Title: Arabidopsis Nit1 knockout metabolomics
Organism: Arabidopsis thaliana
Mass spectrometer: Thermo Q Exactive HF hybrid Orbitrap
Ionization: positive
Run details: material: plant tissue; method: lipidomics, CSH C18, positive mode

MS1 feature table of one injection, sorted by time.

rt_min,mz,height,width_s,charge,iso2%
0.40,373.0796,1.5e6,3,-,-
0.40,327.0478,1.4e6,2,-,-
0.40,364.0831,1.3e6,2,-,-
0.40,554.9910,1.2e6,2,-,-
0.40,266.0541,1.1e6,1,-,-
0.40,365.1213,1.1e6,2,-,-
0.40,561.1748,1.0e6,2,1,-
0.40,275.0530,8.8e5,1,-,-
0.40,365.0664,8.7e5,2,-,-
0.40,526.0363,8.3e5,1,-,-
0.40,289.0686,8.2e5,1,-,-
0.40,508.1220,7.5e5,2,-,-
0.40,121.0650,7.3e5,3,-,-
0.40,615.1693,7.1e5,2,-,-
0.40,371.0743,6.6e5,2,-,-
0.40,293.1823,6.4e5,2,-,-
0.40,150.0949,5.7e5,1,-,-
0.40,333.0952,5.2e5,1,-,-
0.40,159.1242,5.1e5,2,-,-
0.40,317.1153,4.6e6,3,1,-
0.40,173.1399,3.1e6,2,-,-
0.40,324.8279,2.5e6,1,-,-
0.40,141.9130,2.1e6,1,-,-
0.40,291.8636,2.1e6,1,-,-
0.40,222.9884,2.1e6,2,-,-
0.40,296.0662,1.8e6,2,-,-
0.40,256.9826,1.7e6,1,-,-
0.40,416.9990,1.6e6,2,-,-
0.40,408.7893,1.6e6,1,-,-
0.40,225.8744,1.6e6,1,-,-
0.40,273.9736,1.4e6,1,-,-
0.40,393.0587,1.4e6,3,1,-
0.40,174.0351,1.0e6,2,-,-
0.40,150.0775,1.0e6,2,-,-
0.40,559.1589,9.9e5,2,-,-
0.40,160.1082,8.0e5,2,-,-
0.40,307.1767,8.0e5,2,-,-
0.40,124.9228,8.0e5,2,-,-
0.40,254.0433,6.0e5,2,-,-
0.40,201.0889,5.3e5,3,-,-
0.41,307.8376,4.5e6,2,-,-
0.41,274.8735,4.5e6,2,-,-
0.41,292.8455,3.3e6,2,-,-
0.41,145.1449,3.2e6,2,-,-
0.41,122.9246,2.6e6,2,-,-
0.41,132.1264,2.4e6,2,-,-
0.41,391.7990,2.3e6,2,-,-
0.41,355.9373,2.1e6,2,-,-
0.41,188.1759,2.0e6,2,-,-
0.41,538.1328,1.6e6,2,1,-
0.41,208.8842,1.6e6,2,-,-
0.41,156.0422,1.5e6,2,-,-
0.41,241.1548,9.7e5,2,-,-
0.41,181.9617,9.6e5,2,-,-
0.41,202.0301,9.3e5,2,-,-
0.41,208.9727,9.2e5,2,-,-
0.41,509.1196,8.7e5,2,-,-
0.41,248.2083,8.0e5,2,-,-
0.41,250.9357,6.8e5,2,-,-
0.41,230.0977,6.2e5,2,-,-
0.42,175.1191,4.7e6,4,-,-
0.42,132.1020,1.7e6,3,-,-
0.42,189.0525,1.5e6,2,-,-
0.42,355.1027,1.1e6,4,-,-
0.42,189.1599,1.0e6,2,-,-
0.42,233.0789,7.9e5,2,-,-
0.42,193.0499,7.9e5,7,-,-
0.42,186.0176,7.5e5,2,-,-
0.42,133.0609,7.4e5,3,-,-
0.42,213.0751,7.1e5,2,-,-
0.42,192.0769,7.0e5,2,-,-
0.42,258.0742,6.6e5,3,-,-
0.42,233.1321,5.7e5,1,-,-
0.42,168.0256,5.0e5,1,-,-
0.42,335.1105,2.9e6,3,1,-
0.42,151.0354,2.2e6,3,-,-
0.42,166.0864,2.2e6,4,-,-
0.42,299.0530,1.9e6,4,1,-
0.42,170.0663,1.0e6,3,-,-
0.42,170.0038,1.0e6,2,-,-
0.42,147.0476,6.8e5,2,-,-
0.42,164.0741,6.0e5,2,-,-
0.42,188.0709,5.3e5,2,-,-
0.43,129.0370,1.5e6,3,-,-
0.43,220.1181,1.4e6,4,-,-
0.43,305.1000,1.3e6,4,-,-
0.43,229.0377,1.0e6,2,-,-
0.43,191.1214,1.0e6,2,-,-
0.43,195.1230,6.7e5,3,-,-
0.43,245.0061,5.5e5,3,-,-
0.44,160.0792,3.4e6,3,1,-
0.44,277.0324,2.8e6,2,-,-
0.44,316.2121,9.6e5,2,-,-
0.44,200.0739,8.2e5,2,-,-
0.44,259.0482,2.8e6,2,-,-
0.44,392.0746,2.5e6,2,1,-
0.44,173.0577,2.4e6,2,-,-
0.44,323.0531,2.2e6,3,-,-
0.44,130.0653,1.9e6,1,-,-
0.44,437.1213,1.2e6,2,-,-
